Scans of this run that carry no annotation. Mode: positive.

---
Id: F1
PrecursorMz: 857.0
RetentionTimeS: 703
mz_values: [788.1,226.8,790.1,789.1,586.8,853.1,447.6,605.1,430.7,139.4,311.7,514.6,242.8,309.1]
intensity_values: [100,41,37,34,29,27,26,25,23,21,21,21,21,21]

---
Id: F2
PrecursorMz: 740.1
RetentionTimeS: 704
mz_values: [226.8,701.0,391.0,361.0,740.1,603.1,430.7,184.0,362.7,737.1,599.2,241.0,737.2,127.1]
intensity_values: [100,97,80,78,65,62,61,56,56,56,55,49,48,44]

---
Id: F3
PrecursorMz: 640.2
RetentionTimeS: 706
mz_values: [640.2,226.8,582.2,447.1,169.1,135.0,203.0,432.9,640.3,113.9,370.9,503.2,578.2,311.1]
intensity_values: [100,28,25,24,21,20,20,19,18,18,18,18,17,16]

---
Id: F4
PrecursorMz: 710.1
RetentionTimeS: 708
mz_values: [226.8,184.0,569.1,163.9,667.1,710.1,158.9,120.9,663.1,438.9,153.1,301.0,369.0,136.0]
intensity_values: [100,78,55,51,49,49,47,42,38,38,35,35,34,33]

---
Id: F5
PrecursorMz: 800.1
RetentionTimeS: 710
mz_values: [741.0,732.0,184.0,742.1,745.0,362.7,796.1,797.2,796.1,800.1,800.1,175.0,617.2,798.1]
intensity_values: [100,86,72,64,64,61,57,53,50,48,48,48,47,45]

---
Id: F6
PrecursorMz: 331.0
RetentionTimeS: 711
mz_values: [331.0,331.0,107.0,329.0,75.4,200.0,145.0,327.7,196.9,119.0,210.2]
intensity_values: [100,31,25,24,20,19,18,11,9,9,3]

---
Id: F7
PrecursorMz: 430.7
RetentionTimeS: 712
mz_values: [158.9,226.8,431.0,357.0,224.0,169.0,227.8,202.9,313.1,425.1,429.1,429.0,123.0,295.0]
intensity_values: [100,34,28,19,16,15,15,14,14,14,14,14,14,14]

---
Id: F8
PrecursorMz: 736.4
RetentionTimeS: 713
mz_values: [226.8,736.0,599.1,183.9,498.6,362.7,364.0,158.9,228.8,733.0,732.1,702.4,361.0,599.6]
intensity_values: [100,59,57,55,50,40,40,39,38,37,36,36,34,34]

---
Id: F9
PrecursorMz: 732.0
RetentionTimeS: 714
mz_values: [184.0,430.6,730.2,729.1,186.0,732.1,670.0,226.8,728.1,729.2,728.1,280.1,669.1,594.2]
intensity_values: [100,58,53,51,48,47,44,44,40,39,36,36,36,35]

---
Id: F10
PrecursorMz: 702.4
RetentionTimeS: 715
mz_values: [226.8,362.7,430.7,363.7,158.9,184.0,699.2,160.7,205.6,167.0,699.6,565.2,699.2,103.3]
intensity_values: [100,22,13,11,9,9,7,6,6,6,6,5,5,5]

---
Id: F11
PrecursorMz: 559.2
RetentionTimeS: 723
mz_values: [559.2,557.2,158.9,557.2,226.8,216.8,557.1,123.0,64.1,363.6,137.0,425.9,558.9,298.7]
intensity_values: [100,65,64,51,44,43,37,36,35,35,33,33,32,31]

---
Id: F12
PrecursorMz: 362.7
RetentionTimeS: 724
mz_values: [158.9,226.8,361.0,158.7,363.0,169.9,317.0,360.9,363.0,361.0,90.9,360.0,255.0,277.0]
intensity_values: [100,78,22,20,18,18,16,16,16,15,14,14,14,14]

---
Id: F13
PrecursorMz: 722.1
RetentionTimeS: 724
mz_values: [685.0,226.8,359.0,184.0,362.7,722.0,103.9,346.0,190.0,90.9,120.9,718.1,274.5,364.0]
intensity_values: [100,72,62,35,28,25,22,22,21,21,20,20,20,20]

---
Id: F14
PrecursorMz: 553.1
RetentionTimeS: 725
mz_values: [551.3,553.1,551.0,550.2,261.0,123.0,158.9,180.0,550.3,139.6,550.4,513.1,551.1,173.0]
intensity_values: [100,77,48,44,44,40,40,40,40,38,36,35,35,34]

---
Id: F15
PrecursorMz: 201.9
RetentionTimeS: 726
mz_values: [103.9,201.9,158.0,114.0,173.0]
intensity_values: [100,46,45,36,35]

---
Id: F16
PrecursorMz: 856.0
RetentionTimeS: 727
mz_values: [789.0,788.0,226.8,447.6,430.6,566.5,150.8,729.0,853.1,381.9,600.1,730.0,800.2,311.8]
intensity_values: [100,86,66,60,53,43,40,36,35,31,31,30,29,29]

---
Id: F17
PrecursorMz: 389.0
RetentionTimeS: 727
mz_values: [389.0,178.9,322.9,386.9,215.0,330.9,387.0,389.0,388.8,192.9,160.9,314.3,251.9,319.0]
intensity_values: [100,38,23,20,19,19,19,19,18,17,17,17,16,16]

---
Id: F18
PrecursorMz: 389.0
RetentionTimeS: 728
mz_values: [389.0,341.0,387.0,389.0,311.0,167.0,221.1,316.0,386.0,291.0,386.1,178.9,220.8,256.2]
intensity_values: [100,34,29,28,28,24,23,21,21,20,20,20,18,18]

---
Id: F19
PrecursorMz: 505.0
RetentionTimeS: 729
mz_values: [505.0,503.0,503.0,503.1,370.9,68.1,90.9,502.1,115.4,165.0,489.0,376.0,123.0,503.2]
intensity_values: [100,81,61,48,39,32,32,31,30,27,27,26,26,26]

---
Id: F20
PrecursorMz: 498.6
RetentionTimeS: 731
mz_values: [158.9,226.8,250.9,197.3,211.9,227.8,298.7,263.0,158.9,496.5,463.8,427.1,496.0,124.0]
intensity_values: [100,31,12,12,12,11,11,11,10,10,10,10,10,9]

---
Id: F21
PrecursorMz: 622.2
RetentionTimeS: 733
mz_values: [622.2,311.1,338.1,226.8,311.1,216.8,312.1,620.1,312.1,622.0,622.3,571.1,514.2,619.2]
intensity_values: [100,62,61,43,34,33,30,30,29,29,28,26,25,25]

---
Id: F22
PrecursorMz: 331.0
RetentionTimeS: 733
mz_values: [331.0,263.0,94.4,137.0,123.0,241.0,263.0,313.6,107.8,331.0,288.1,307.7,331.2,147.0]
intensity_values: [100,57,49,49,44,44,40,36,34,26,25,25,24,12]

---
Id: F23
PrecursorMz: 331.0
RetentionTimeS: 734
mz_values: [331.0,183.0,252.6,140.4,273.0,173.9,329.0,247.0,271.5,252.7]
intensity_values: [100,35,30,29,29,28,26,13,5,4]

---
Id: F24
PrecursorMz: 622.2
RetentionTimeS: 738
mz_values: [622.2,216.8,338.1,311.1,226.8,619.0,619.1,339.1,622.3,592.0,160.9,158.9,300.0,559.1]
intensity_values: [100,28,28,21,19,17,17,15,15,15,14,14,13,13]

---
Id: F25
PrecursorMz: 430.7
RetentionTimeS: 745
mz_values: [158.9,90.9,431.0,226.8,431.0,66.0,429.0,253.4,289.0,61.9,91.6,364.9,373.0,428.9]
intensity_values: [100,20,15,14,13,12,11,10,10,10,10,9,9,8]

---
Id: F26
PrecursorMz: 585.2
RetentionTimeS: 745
mz_values: [585.2,226.8,583.2,311.1,158.9,308.9,52.9,224.0,175.9,348.2,415.4,191.0,226.7,284.1]
intensity_values: [100,55,39,27,19,15,15,13,13,12,12,11,11,11]

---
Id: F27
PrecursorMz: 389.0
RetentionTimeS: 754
mz_values: [389.0,97.2,127.1,347.0,341.0,233.7,319.0,304.9,371.0,267.9,323.0,389.1,194.9,273.9]
intensity_values: [100,48,45,37,34,33,33,32,32,30,30,30,28,28]

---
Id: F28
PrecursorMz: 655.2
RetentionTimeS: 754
mz_values: [226.8,655.2,653.2,300.1,655.0,243.8,264.1,354.2,655.3,194.6,323.0,360.1,406.7,652.2]
intensity_values: [100,98,36,35,30,28,28,26,24,24,22,22,22,22]

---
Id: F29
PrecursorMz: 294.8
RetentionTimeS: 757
mz_values: [226.8,158.9,49.6,205.0,123.8,195.0,234.9,188.2,75.8,238.0,292.9,160.4,167.8,231.0]
intensity_values: [100,76,44,34,33,30,30,29,25,24,21,13,10,9]

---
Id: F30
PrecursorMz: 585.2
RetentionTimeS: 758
mz_values: [585.2,226.8,311.1,583.1,158.9,585.1,585.0,315.8,261.7,77.2,249.1,283.1,583.2,312.1]
intensity_values: [100,88,86,69,69,63,53,45,44,42,39,39,39,37]

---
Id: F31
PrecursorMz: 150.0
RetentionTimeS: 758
mz_values: [134.0,135.0,118.0,106.0,119.0,136.0,150.0,101.2,121.0,121.0,120.0,122.0,133.0,134.8]
intensity_values: [100,84,42,41,41,41,40,38,36,36,33,31,31,25]

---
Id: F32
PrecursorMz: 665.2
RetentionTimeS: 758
mz_values: [665.2,226.8,665.0,362.7,663.0,665.1,226.8,154.7,90.9,472.8,266.9,338.8,511.2,270.8]
intensity_values: [100,52,33,29,29,27,26,25,23,23,23,22,22,22]

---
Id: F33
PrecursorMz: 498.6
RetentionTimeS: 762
mz_values: [158.9,226.8,496.0,497.0,496.5,150.8,495.5,195.0,154.7,359.9,228.8,362.0,72.8,157.9]
intensity_values: [100,49,23,12,10,10,10,9,9,9,9,9,8,8]

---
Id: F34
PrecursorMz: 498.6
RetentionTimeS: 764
mz_values: [158.9,226.8,496.5,496.5,87.3,180.6,172.9,90.9,161.9,316.9,151.3,305.0,169.4,444.1]
intensity_values: [100,92,17,17,16,16,16,15,15,15,13,13,13,13]

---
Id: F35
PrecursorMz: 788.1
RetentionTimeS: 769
mz_values: [788.1,729.0,226.8,605.1,730.1,184.0,727.0,731.0,291.5,307.0,404.1,606.1,533.1,136.0]
intensity_values: [100,85,47,43,31,27,24,23,15,14,14,13,13,13]

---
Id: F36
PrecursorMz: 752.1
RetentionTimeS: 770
mz_values: [252.9,361.1,226.8,362.7,270.9,209.0,253.9,184.0,685.0,170.0,421.2,109.0,207.8,375.1]
intensity_values: [100,58,38,31,30,29,29,22,22,19,18,18,18,18]

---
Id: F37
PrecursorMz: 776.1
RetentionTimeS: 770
mz_values: [776.1,731.0,362.7,184.0,226.8,732.1,774.1,773.1,181.7,515.6,774.1,162.3,774.1,334.1]
intensity_values: [100,89,82,75,75,71,61,57,48,45,44,43,43,42]

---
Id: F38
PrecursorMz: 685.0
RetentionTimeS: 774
mz_values: [685.0,311.1,683.2,158.9,226.8,683.2,325.1,198.9,149.0,199.0,617.1,683.1,135.0,367.0]
intensity_values: [100,29,21,21,20,17,13,13,12,10,10,10,10,10]

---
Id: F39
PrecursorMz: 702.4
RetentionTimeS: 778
mz_values: [226.8,362.7,294.8,184.0,430.6,363.7,158.9,702.1,176.9,658.1,190.3,498.6,700.2,702.6]
intensity_values: [100,54,17,13,12,11,11,8,8,7,7,7,7,7]

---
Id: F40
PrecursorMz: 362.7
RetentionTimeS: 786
mz_values: [158.9,305.0,205.4,90.9,361.0,188.8,301.0,120.9,363.0,65.3,180.9,342.2,102.2,172.0]
intensity_values: [100,30,24,23,18,17,17,16,16,15,15,15,12,10]

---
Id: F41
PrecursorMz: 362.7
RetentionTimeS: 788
mz_values: [158.9,226.8,90.9,65.3,45.5,159.9,146.4,363.0,53.3,363.0,160.9,83.7,133.0,362.9]
intensity_values: [100,52,47,35,34,28,26,24,23,22,21,20,20,20]

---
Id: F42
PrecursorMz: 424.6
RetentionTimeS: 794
mz_values: [232.8,220.8,214.8,180.4,149.5,156.9,272.7,103.8,166.9,303.0,339.1,217.5,108.0,356.7]
intensity_values: [100,87,66,45,44,44,44,44,44,44,43,42,41,40]

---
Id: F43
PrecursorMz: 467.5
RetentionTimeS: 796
mz_values: [369.8,464.1,311.5,417.5,408.1,312.9,450.5,437.1,312.5,409.1,127.0,310.8,465.1,310.5]
intensity_values: [100,96,93,70,66,65,65,62,61,59,58,58,58,56]

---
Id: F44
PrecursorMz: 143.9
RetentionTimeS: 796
mz_values: [121.9,103.9,132.9,97.9,105.9,123.9,122.9,52.3,131.9,104.9]
intensity_values: [100,82,44,37,35,35,31,24,21,9]

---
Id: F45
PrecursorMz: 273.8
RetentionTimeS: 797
mz_values: [176.8,158.8,140.8,199.8,188.3,160.8,214.8,174.8,191.8,112.9,111.2,196.8,226.8,137.2]
intensity_values: [100,73,61,29,28,27,26,25,25,24,23,23,23,22]

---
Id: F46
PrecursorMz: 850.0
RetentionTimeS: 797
mz_values: [850.0,184.0,104.0,767.0,817.4,196.0,542.0,464.1,788.1,682.8,760.0,226.8,847.0,671.1]
intensity_values: [100,34,25,17,16,16,16,16,15,15,14,14,14,14]

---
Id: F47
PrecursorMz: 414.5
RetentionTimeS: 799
mz_values: [367.0,184.0,343.0,395.0,50.7,211.5,355.3,261.0,266.0,232.8,104.1,138.4,258.4,261.5]
intensity_values: [100,79,68,54,35,32,32,31,30,29,29,29,29,29]

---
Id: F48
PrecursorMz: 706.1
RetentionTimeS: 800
mz_values: [184.0,185.0,586.4,110.7,138.3,583.4,432.7,588.4,73.2,541.5,280.1,543.0,148.9,254.4]
intensity_values: [100,18,15,14,14,13,13,12,12,12,11,11,11,11]

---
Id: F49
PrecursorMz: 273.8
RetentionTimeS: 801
mz_values: [158.8,198.8,116.9,179.8,176.8,117.0,215.8,227.9,123.0,210.8,239.8,174.3,234.8,150.8]
intensity_values: [100,67,52,48,47,46,42,42,41,39,39,38,37,36]

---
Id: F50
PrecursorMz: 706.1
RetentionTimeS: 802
mz_values: [184.0,706.1,185.0,125.6,636.4,105.1,45.8,207.0,667.1,306.9,144.0,337.0,620.5,413.0]
intensity_values: [100,44,21,20,16,15,14,14,14,14,13,13,12,12]

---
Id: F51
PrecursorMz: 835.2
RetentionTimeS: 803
mz_values: [184.0,184.1,835.2,696.2,104.0,185.0,183.1,682.8,215.3,159.0,356.0,49.1,303.0,406.9]
intensity_values: [100,17,16,15,14,14,14,14,13,13,13,12,12,12]

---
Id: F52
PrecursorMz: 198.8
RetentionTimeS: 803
mz_values: [120.9,158.9,156.9,174.9,138.9,112.4,52.9,106.9,151.4,145.9,157.9,116.9,121.9,121.9]
intensity_values: [100,89,81,76,72,49,47,46,45,43,43,42,42,41]

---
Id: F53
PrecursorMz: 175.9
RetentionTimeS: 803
mz_values: [160.8,131.9,162.9,147.0,155.9,150.9,125.8,46.2,141.9,106.9,157.9,161.0,156.9,92.9]
intensity_values: [100,87,66,53,51,48,47,44,44,43,43,43,41,39]

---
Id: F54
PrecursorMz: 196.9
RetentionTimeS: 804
mz_values: [156.9,138.9,174.9,55.4,135.9,116.9,152.9,123.2,156.9,109.6,116.9,188.9,155.9,106.9]
intensity_values: [100,60,58,52,52,50,49,47,47,46,46,46,43,42]

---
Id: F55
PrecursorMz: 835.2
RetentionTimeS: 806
mz_values: [184.0,697.6,835.2,835.5,506.1,475.9,806.1,745.3,738.3,831.0,565.2,701.5,662.9,204.0]
intensity_values: [100,43,43,37,34,31,31,30,30,30,29,29,27,26]

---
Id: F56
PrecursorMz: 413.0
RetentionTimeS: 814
mz_values: [370.7,328.2,332.2,342.7,302.3,319.7,347.7,313.0,332.7,344.7,353.6,133.3,326.7,85.3]
intensity_values: [100,46,43,41,37,37,37,36,36,36,36,35,35,32]

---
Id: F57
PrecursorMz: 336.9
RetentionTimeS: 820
mz_values: [276.7,294.7,258.7,278.7,224.0,200.8,268.2,260.9,239.8,312.7,331.0,306.7,286.7,225.0]
intensity_values: [100,80,72,67,58,56,54,52,50,45,43,42,41,39]

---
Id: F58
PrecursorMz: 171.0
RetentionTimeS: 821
mz_values: [116.9,170.9,137.9,88.9,152.9,97.9,146.9,131.9,134.9,158.9]
intensity_values: [100,56,45,44,39,38,35,34,33,33]

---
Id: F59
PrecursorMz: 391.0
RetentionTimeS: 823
mz_values: [148.9,183.7,233.3,214.0,368.7,223.9,206.3,150.9,159.0,302.2,329.7,330.2,134.9,240.8]
intensity_values: [100,71,66,60,60,58,57,51,51,51,51,49,46,46]

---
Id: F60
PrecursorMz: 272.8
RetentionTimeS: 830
mz_values: [234.8,216.8,185.8,269.8,261.8,226.3,176.9,128.9,154.8,171.3,186.8,176.3,122.9,248.8]
intensity_values: [100,50,40,39,32,31,31,30,30,30,30,29,28,28]

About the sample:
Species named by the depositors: Bryozoans and Tunicates
Instrument: maXis
Study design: Benthic interaction samples (mostly bryozoans and tunicates) were collected from ARMS plates in Moorea.
Preparation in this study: Extracted with ethyl acetate and methanol; UPLC-MS/MS on a Bruker maXis qTOF.
Method: UPLC-MS/MS qTOF maXis
Extract: ethyl acetate and methanol
Setting: ARMS plates, Moorea, Pacific Ocean
Dataset: Moorea Interactions 2014 UPLC-MS/MS qTOF Maxis
Keywords: Test complete submission
